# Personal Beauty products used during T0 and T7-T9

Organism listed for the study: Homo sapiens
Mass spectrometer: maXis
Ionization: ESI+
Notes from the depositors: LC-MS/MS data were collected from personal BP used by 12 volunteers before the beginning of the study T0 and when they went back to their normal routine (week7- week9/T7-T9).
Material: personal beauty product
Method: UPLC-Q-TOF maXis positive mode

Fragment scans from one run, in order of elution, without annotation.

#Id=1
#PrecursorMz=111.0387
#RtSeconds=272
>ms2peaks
88.023 [100]
99.013 [86]
79.016 [37]
98.008 [34]
111.040 [30]
97.031 [28]
96.008 [25]
102.032 [23]
106.017 [17]
100.030 [14]

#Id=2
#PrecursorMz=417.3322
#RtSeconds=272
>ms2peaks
314.269 [100]
315.273 [35]
314.329 [16]
321.152 [16]
107.049 [15]
152.994 [15]
336.084 [15]
279.027 [14]
163.108 [14]
256.775 [14]

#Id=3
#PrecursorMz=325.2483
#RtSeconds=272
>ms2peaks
325.249 [100]
281.226 [16]
281.100 [6]
195.032 [6]
307.082 [6]
297.090 [6]
164.979 [6]
133.090 [6]
169.093 [5]
201.193 [5]

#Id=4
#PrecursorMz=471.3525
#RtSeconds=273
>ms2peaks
471.350 [100]
226.215 [70]
171.113 [63]
227.214 [25]
337.105 [17]
172.115 [11]
418.497 [10]
246.143 [10]
453.349 [9]
94.036 [9]

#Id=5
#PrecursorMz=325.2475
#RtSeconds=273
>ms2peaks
325.248 [100]
281.218 [45]
205.044 [26]
268.071 [25]
279.000 [25]
284.238 [25]
129.051 [22]
281.033 [21]
263.208 [20]
267.154 [20]

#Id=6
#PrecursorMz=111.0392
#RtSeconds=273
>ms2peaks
88.023 [100]
87.003 [54]
99.013 [38]
100.076 [10]

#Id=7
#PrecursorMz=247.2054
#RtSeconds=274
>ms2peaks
247.205 [100]
225.142 [49]
161.133 [47]
226.214 [40]
129.051 [38]
146.124 [36]
173.131 [36]
151.067 [33]
212.938 [33]
232.118 [31]

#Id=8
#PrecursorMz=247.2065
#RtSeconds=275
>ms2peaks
188.155 [100]
211.100 [83]
228.060 [77]
229.205 [74]
177.159 [72]
211.060 [68]
214.086 [67]
109.099 [64]
115.121 [64]
229.159 [63]

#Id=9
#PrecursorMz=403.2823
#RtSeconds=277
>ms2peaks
270.243 [100]
226.217 [51]
271.245 [41]
403.279 [22]
227.218 [8]
272.244 [6]
284.219 [5]
100.102 [5]
210.113 [5]
227.253 [5]

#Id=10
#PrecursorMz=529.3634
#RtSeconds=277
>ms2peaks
226.215 [100]
352.299 [62]
143.106 [50]
250.880 [47]
260.965 [42]
177.114 [41]
304.146 [40]
157.083 [40]
228.970 [36]
270.237 [35]

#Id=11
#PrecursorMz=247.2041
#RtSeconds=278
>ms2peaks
247.203 [100]
189.165 [61]
239.980 [54]
229.197 [51]
119.088 [48]
104.934 [45]
219.056 [36]
173.128 [35]
204.153 [34]
107.088 [34]

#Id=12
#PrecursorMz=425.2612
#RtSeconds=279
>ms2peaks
200.050 [100]
425.266 [81]
367.257 [63]
227.218 [44]
321.157 [36]
226.216 [31]
363.250 [29]
304.152 [29]
270.244 [26]
191.134 [24]

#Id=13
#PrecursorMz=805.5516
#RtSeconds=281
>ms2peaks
226.217 [100]
403.282 [42]
227.220 [33]
99.040 [15]
284.228 [15]
404.283 [14]
405.284 [14]
802.466 [13]
270.242 [10]
577.283 [9]

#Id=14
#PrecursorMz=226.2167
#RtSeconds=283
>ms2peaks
226.216 [100]
210.162 [16]
135.112 [15]
109.064 [15]
121.035 [15]
195.143 [14]
97.941 [10]
114.956 [9]
153.132 [9]
209.025 [9]

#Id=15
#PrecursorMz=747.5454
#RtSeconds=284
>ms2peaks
403.280 [100]
226.218 [84]
367.257 [45]
343.295 [32]
345.273 [30]
240.232 [28]
346.285 [28]
270.246 [26]
284.223 [25]
171.138 [23]

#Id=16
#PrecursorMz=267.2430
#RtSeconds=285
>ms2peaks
267.242 [100]
223.217 [35]
148.947 [16]
224.220 [14]
246.151 [13]
249.233 [11]
90.882 [10]
157.148 [8]

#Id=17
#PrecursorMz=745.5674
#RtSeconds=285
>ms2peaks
240.233 [100]
343.295 [82]
241.235 [19]
344.298 [18]
345.309 [4]
242.233 [3]
347.214 [2]
403.361 [2]
171.133 [2]
745.572 [2]

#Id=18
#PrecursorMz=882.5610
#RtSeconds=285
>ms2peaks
240.230 [100]
365.274 [67]
171.137 [57]
133.087 [51]
882.567 [41]
713.029 [38]
177.109 [29]
708.569 [29]
713.552 [26]
707.567 [25]

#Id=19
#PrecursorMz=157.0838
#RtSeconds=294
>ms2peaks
157.081 [100]
97.130 [16]
129.066 [13]

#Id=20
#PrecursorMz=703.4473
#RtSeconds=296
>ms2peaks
171.138 [100]
703.447 [52]
133.086 [25]
177.112 [20]
189.110 [19]
145.085 [13]
172.141 [11]
89.060 [8]
239.147 [7]
283.183 [5]

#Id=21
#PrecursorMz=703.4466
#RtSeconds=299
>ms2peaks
171.138 [100]
133.085 [44]
703.446 [37]
172.141 [17]
283.171 [14]
418.237 [12]
550.279 [12]
177.112 [12]
644.880 [10]
89.058 [9]

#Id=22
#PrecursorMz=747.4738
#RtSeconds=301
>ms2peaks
171.138 [100]
172.141 [28]
133.085 [23]
747.475 [21]
177.111 [12]
437.237 [10]
89.060 [9]
513.955 [7]
177.135 [7]
745.883 [7]

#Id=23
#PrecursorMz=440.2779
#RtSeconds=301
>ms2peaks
171.138 [100]
133.086 [18]
127.112 [16]
172.141 [13]
89.060 [12]
177.111 [12]
437.748 [5]
233.137 [4]
221.136 [4]
101.059 [4]

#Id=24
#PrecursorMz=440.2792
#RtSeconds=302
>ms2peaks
171.138 [100]
133.085 [18]
172.141 [11]
89.060 [11]
127.110 [9]
221.136 [5]
101.058 [5]
295.170 [4]
215.128 [4]
177.112 [4]

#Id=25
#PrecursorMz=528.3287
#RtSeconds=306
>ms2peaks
171.137 [100]
172.143 [33]
145.091 [27]
133.086 [22]
473.193 [14]
102.065 [14]
76.078 [13]
436.662 [13]
339.200 [13]
437.239 [13]

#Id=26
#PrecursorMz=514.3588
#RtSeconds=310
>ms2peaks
171.138 [100]
497.331 [17]
262.128 [15]
277.097 [14]
315.680 [13]
270.247 [12]
442.238 [12]
393.074 [11]
495.315 [11]
277.196 [11]

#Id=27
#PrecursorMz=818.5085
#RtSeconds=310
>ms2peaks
171.138 [100]
818.508 [85]
177.112 [23]
172.139 [20]
133.089 [17]
171.163 [16]
801.480 [11]
89.077 [10]
397.235 [10]
510.185 [9]

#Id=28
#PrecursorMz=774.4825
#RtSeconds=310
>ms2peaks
171.136 [100]
774.488 [71]
89.057 [70]
757.453 [52]
172.142 [40]
312.165 [39]
303.975 [39]
126.069 [38]
155.074 [34]
157.083 [33]

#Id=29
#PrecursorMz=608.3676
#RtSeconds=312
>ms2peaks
608.368 [100]
605.350 [41]
606.350 [26]
391.149 [16]
437.135 [13]
365.135 [13]
474.097 [13]
199.171 [12]
372.070 [12]
375.202 [12]

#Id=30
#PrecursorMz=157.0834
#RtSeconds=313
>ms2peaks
157.082 [100]
151.028 [10]
89.061 [8]

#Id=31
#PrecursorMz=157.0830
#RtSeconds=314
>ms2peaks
157.085 [100]
98.651 [22]
128.050 [11]

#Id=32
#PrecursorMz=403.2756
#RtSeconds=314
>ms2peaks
270.242 [100]
171.137 [28]
403.280 [26]
271.247 [25]
226.216 [23]
89.057 [15]
133.086 [13]
172.145 [9]
284.222 [9]
401.722 [6]

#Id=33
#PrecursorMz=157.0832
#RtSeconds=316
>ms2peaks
157.083 [100]
102.085 [13]
123.042 [8]

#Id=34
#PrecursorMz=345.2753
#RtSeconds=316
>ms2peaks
240.232 [100]
226.217 [82]
241.235 [64]
227.219 [37]
345.276 [25]
170.819 [16]
343.294 [16]
163.080 [13]
179.056 [13]
99.094 [13]

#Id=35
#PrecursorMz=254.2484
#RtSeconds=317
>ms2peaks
254.248 [100]
223.122 [3]
106.035 [2]
235.133 [2]
235.112 [2]
85.098 [2]
213.127 [2]
124.906 [2]
141.847 [2]
167.100 [1]

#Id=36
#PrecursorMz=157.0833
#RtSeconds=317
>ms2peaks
157.084 [100]
77.437 [4]

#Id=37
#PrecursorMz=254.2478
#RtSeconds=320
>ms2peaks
254.248 [100]
215.143 [14]
184.084 [9]
217.089 [9]
244.171 [9]
149.131 [8]
239.149 [8]
207.170 [8]
239.094 [7]
195.062 [7]

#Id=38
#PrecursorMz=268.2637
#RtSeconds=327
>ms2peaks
268.265 [100]
211.201 [11]
239.146 [8]
251.041 [7]
197.103 [6]
95.084 [6]
176.150 [5]
251.138 [4]
130.961 [3]

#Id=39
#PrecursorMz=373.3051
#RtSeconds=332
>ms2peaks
254.247 [100]
268.263 [88]
373.304 [50]
269.266 [31]
255.253 [30]
351.151 [20]
371.325 [16]
333.139 [10]
369.169 [6]
226.986 [5]

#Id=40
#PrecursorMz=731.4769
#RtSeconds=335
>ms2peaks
199.168 [100]
731.479 [24]
133.085 [20]
200.173 [18]
145.084 [17]
177.110 [13]
189.112 [12]
89.060 [9]
277.160 [7]
243.193 [6]

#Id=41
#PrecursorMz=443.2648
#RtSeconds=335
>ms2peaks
199.169 [100]
443.261 [55]
155.142 [33]
200.171 [18]
89.058 [18]
133.082 [14]
110.025 [8]
214.135 [8]
233.135 [7]
199.208 [7]

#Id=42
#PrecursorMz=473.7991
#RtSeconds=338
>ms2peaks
199.169 [100]
133.086 [19]
89.059 [15]
200.171 [11]
131.077 [10]
133.111 [9]
188.106 [9]
155.148 [9]
201.171 [8]
134.088 [8]

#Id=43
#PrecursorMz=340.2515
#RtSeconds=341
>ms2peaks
240.232 [100]
179.075 [65]
127.151 [42]
193.093 [42]
128.153 [40]
125.131 [39]
194.089 [38]
207.107 [38]
111.118 [37]
299.171 [37]

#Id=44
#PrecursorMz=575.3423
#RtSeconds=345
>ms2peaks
299.167 [100]
227.194 [25]
317.178 [22]
298.095 [21]
160.000 [20]
300.169 [19]
133.087 [15]
277.101 [14]
317.141 [14]
265.166 [13]

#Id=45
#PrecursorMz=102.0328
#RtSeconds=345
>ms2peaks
88.022 [100]
79.019 [78]
97.027 [64]

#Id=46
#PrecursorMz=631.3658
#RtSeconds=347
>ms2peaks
631.365 [100]
351.150 [46]
333.143 [33]
199.169 [29]
227.200 [29]
315.126 [27]
369.164 [21]
613.305 [19]
532.655 [18]
613.414 [17]

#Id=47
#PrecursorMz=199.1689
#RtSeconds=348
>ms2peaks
199.167 [100]
153.952 [28]
163.150 [24]
158.965 [17]
180.084 [4]

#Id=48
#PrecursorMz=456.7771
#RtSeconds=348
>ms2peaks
199.168 [100]
200.174 [28]
296.295 [19]
454.342 [14]
437.311 [11]
438.312 [9]
321.145 [9]
351.151 [9]
300.057 [8]
173.011 [6]

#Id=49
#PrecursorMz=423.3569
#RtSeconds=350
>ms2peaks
320.294 [100]
321.298 [31]
199.169 [17]
423.356 [16]
76.873 [9]
155.151 [9]
164.000 [9]
133.087 [9]
273.903 [8]
145.061 [8]

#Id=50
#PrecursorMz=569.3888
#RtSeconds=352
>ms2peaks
227.199 [100]
199.169 [87]
548.318 [28]
133.083 [27]
401.160 [20]
548.006 [19]
233.079 [17]
97.107 [17]
120.140 [17]
200.174 [16]

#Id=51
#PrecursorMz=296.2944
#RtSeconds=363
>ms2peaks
296.295 [100]
239.174 [31]
267.076 [26]
158.922 [20]
238.172 [18]
254.242 [18]
211.028 [15]
228.768 [14]
235.136 [5]

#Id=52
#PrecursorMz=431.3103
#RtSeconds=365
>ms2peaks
298.273 [100]
254.247 [23]
431.311 [20]
299.279 [18]
298.328 [18]
254.289 [9]
299.228 [9]
222.112 [9]
175.109 [8]
414.278 [8]

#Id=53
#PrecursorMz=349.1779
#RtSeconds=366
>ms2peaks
349.176 [100]
115.025 [15]
198.005 [13]
234.931 [13]
309.907 [13]
234.030 [10]
297.055 [9]
169.028 [8]
144.972 [4]

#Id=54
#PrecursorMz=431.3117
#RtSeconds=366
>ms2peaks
298.273 [100]
299.277 [25]
254.249 [18]
431.307 [11]
255.254 [10]
393.184 [9]
429.139 [8]
87.096 [8]
221.115 [7]
349.172 [6]

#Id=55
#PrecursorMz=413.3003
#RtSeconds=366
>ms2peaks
185.091 [100]
203.100 [33]
175.107 [15]
413.299 [14]
204.107 [8]
126.079 [8]
157.081 [6]
186.094 [6]
185.024 [5]
187.090 [5]

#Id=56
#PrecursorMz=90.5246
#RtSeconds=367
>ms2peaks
88.022 [100]
79.019 [48]
78.698 [40]
79.267 [7]

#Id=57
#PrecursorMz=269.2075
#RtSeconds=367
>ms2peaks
269.206 [100]
239.143 [25]
111.116 [24]
209.080 [23]
228.237 [20]
212.242 [20]
132.106 [18]
157.083 [18]
118.064 [17]
201.058 [14]

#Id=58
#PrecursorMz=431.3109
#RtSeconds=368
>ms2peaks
298.273 [100]
254.247 [55]
299.274 [31]
431.306 [24]
312.254 [14]
418.834 [14]
258.216 [12]
255.250 [11]
298.314 [10]
203.098 [10]

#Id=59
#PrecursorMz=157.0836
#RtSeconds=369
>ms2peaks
157.083 [100]
97.064 [17]
97.992 [7]

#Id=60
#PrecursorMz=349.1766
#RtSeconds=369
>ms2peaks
349.179 [100]
333.138 [28]
333.261 [27]
254.080 [26]
144.948 [24]
296.360 [23]
125.031 [22]
315.129 [17]
197.083 [15]
291.001 [14]

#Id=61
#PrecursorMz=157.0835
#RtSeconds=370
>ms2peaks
157.083 [100]
113.961 [15]

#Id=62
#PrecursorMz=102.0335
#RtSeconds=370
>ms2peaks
88.023 [100]
79.018 [51]
97.027 [49]
91.030 [32]
100.032 [24]
89.089 [6]

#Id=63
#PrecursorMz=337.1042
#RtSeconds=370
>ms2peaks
337.100 [100]
296.363 [20]
281.076 [18]
283.765 [16]
296.295 [15]
301.219 [15]
279.093 [14]
298.173 [14]
80.945 [13]
238.796 [12]

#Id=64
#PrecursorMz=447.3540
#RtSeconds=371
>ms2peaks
447.357 [100]
344.288 [34]
126.049 [30]
445.782 [30]
386.250 [29]
445.190 [28]
444.846 [27]
405.211 [27]
389.344 [25]
218.947 [25]

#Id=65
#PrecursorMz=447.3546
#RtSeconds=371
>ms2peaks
447.356 [100]
322.312 [23]
426.239 [22]
390.368 [19]
287.154 [19]
345.282 [18]
96.089 [18]
126.054 [18]
297.206 [18]
389.341 [17]

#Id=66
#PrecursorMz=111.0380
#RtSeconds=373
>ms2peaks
99.011 [100]
100.034 [72]
79.016 [62]
109.034 [59]
88.024 [56]
106.014 [50]
98.945 [22]

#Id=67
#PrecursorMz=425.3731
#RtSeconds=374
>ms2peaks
322.311 [100]
425.374 [33]
323.315 [32]
324.318 [7]
361.172 [6]
379.183 [5]
308.292 [3]
297.205 [3]
380.185 [2]
135.121 [2]

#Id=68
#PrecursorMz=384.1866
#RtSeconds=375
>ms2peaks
379.183 [100]
361.177 [53]
369.234 [44]
365.200 [37]
157.088 [37]
219.068 [35]
297.208 [34]
133.066 [33]
173.115 [28]
362.182 [28]

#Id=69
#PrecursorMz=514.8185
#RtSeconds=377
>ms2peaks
227.201 [100]
228.203 [21]
133.085 [13]
514.825 [11]
349.175 [10]
177.115 [10]
199.168 [10]
443.296 [9]
232.133 [9]
479.238 [8]

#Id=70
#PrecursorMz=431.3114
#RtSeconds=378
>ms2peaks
298.271 [100]
299.274 [25]
431.306 [17]
429.244 [17]
254.246 [16]
197.108 [13]
312.249 [13]
227.200 [12]
228.201 [12]
379.178 [10]

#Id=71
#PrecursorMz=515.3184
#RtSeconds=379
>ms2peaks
515.318 [100]
227.202 [17]
506.299 [5]
107.073 [5]
415.229 [5]
513.536 [4]
99.042 [4]
111.043 [4]
89.059 [4]
217.118 [4]

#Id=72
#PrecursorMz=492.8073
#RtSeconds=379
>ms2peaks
199.168 [100]
227.199 [71]
200.174 [47]
228.203 [44]
484.293 [41]
483.288 [32]
255.238 [31]
177.111 [23]
409.352 [23]
485.786 [23]

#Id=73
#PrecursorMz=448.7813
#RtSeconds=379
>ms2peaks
199.169 [100]
183.178 [57]
227.204 [36]
89.066 [32]
361.173 [32]
167.097 [29]
200.171 [28]
201.170 [27]
230.132 [27]
228.204 [26]

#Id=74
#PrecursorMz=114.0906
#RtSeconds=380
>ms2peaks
114.093 [100]

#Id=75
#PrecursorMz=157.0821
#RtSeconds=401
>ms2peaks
157.085 [100]
125.549 [32]
95.636 [26]
154.320 [14]

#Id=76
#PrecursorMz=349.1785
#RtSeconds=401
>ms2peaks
349.178 [100]
242.184 [30]
276.119 [25]
151.097 [21]
300.223 [20]
327.149 [18]
288.852 [16]
238.999 [15]
173.110 [15]
296.206 [14]

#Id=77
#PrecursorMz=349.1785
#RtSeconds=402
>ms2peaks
349.179 [100]
302.940 [29]
238.965 [25]
337.164 [21]
124.035 [18]
245.107 [17]
220.949 [16]
254.045 [16]
311.070 [15]
333.287 [14]

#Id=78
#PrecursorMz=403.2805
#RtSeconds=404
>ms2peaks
270.240 [100]
403.277 [45]
226.215 [29]
361.178 [24]
339.269 [20]
185.105 [18]
379.179 [17]
343.164 [17]
300.954 [14]
195.026 [14]

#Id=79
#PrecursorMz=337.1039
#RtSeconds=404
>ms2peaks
337.104 [100]
335.159 [38]
335.217 [37]
319.280 [37]
247.178 [35]
256.918 [32]
149.056 [29]
327.264 [28]
99.094 [27]
317.187 [26]

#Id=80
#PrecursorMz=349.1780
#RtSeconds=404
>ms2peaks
349.176 [100]
307.218 [44]
326.172 [41]
183.206 [34]
344.984 [34]
89.062 [33]
307.183 [30]
333.167 [26]
304.190 [24]
323.935 [23]

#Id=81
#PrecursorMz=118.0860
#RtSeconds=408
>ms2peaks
118.086 [100]
102.052 [4]

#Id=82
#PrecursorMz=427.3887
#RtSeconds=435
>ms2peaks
324.324 [100]
325.329 [37]
427.389 [24]
298.271 [15]
236.176 [9]
411.237 [9]
406.141 [9]
377.049 [9]
254.248 [8]
224.113 [8]

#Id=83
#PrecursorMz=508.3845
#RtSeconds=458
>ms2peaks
171.138 [100]
508.383 [20]
172.142 [12]
283.262 [3]
173.147 [2]
491.371 [2]
171.173 [2]
303.226 [2]
492.354 [1]
95.088 [1]

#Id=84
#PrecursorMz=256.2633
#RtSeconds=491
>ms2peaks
256.263 [100]
203.197 [10]
97.099 [9]
210.082 [9]
189.984 [9]
189.817 [8]
204.003 [7]
139.989 [7]
238.252 [6]
215.890 [5]

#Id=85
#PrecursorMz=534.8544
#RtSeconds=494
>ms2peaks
311.294 [100]
312.299 [23]
276.159 [13]
395.234 [13]
215.123 [13]
511.287 [12]
123.120 [11]
532.683 [11]
517.328 [11]
199.174 [11]

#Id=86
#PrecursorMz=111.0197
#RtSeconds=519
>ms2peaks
99.510 [100]
108.514 [42]
105.763 [28]
101.013 [25]

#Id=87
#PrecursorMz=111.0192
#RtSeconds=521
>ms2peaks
109.020 [100]
100.013 [83]
82.926 [75]
97.007 [24]

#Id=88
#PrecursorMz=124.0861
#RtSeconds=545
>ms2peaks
124.087 [100]
97.101 [12]

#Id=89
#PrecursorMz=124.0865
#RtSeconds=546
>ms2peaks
124.087 [100]
123.090 [11]
123.038 [8]
124.035 [5]
123.961 [3]

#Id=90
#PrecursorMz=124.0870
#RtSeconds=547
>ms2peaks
124.087 [100]
77.980 [6]

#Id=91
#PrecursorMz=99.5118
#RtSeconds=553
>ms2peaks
97.011 [100]

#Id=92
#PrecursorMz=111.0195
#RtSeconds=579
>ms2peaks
97.011 [100]
100.887 [54]

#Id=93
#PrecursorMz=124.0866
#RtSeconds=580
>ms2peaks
124.087 [100]
108.088 [6]

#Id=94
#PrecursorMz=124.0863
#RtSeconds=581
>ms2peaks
124.087 [100]
123.091 [8]
123.961 [7]
124.037 [6]

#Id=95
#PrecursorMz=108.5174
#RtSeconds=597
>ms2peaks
98.013 [100]
104.034 [11]
100.016 [11]
89.010 [11]
96.012 [9]
101.063 [8]
89.960 [7]
97.009 [7]
87.931 [7]
98.997 [4]

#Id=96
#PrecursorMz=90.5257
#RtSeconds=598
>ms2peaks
88.022 [100]
79.018 [88]
88.005 [41]
89.000 [14]
89.020 [14]
83.996 [13]
87.003 [13]
79.996 [12]
77.094 [10]
79.041 [5]

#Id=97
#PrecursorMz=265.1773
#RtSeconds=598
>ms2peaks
265.180 [100]
207.126 [88]
165.113 [58]
220.910 [50]
206.140 [39]
254.931 [34]
245.927 [34]
243.933 [33]
99.114 [33]
174.899 [32]

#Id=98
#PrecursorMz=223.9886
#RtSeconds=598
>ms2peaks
140.994 [100]
184.983 [96]
161.971 [95]
200.972 [81]
143.961 [70]
201.975 [56]
159.969 [50]
137.961 [48]
114.955 [46]
179.981 [46]

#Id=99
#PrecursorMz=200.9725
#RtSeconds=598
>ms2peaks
176.975 [100]
200.973 [73]
158.961 [48]
177.981 [48]
161.972 [37]
128.949 [33]
117.936 [31]
146.963 [30]
96.951 [30]
142.975 [30]

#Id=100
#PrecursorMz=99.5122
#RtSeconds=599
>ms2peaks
97.009 [100]
87.004 [68]
88.023 [63]
98.006 [47]
97.027 [40]
78.998 [21]
96.010 [21]
79.996 [20]
89.003 [20]
88.003 [19]
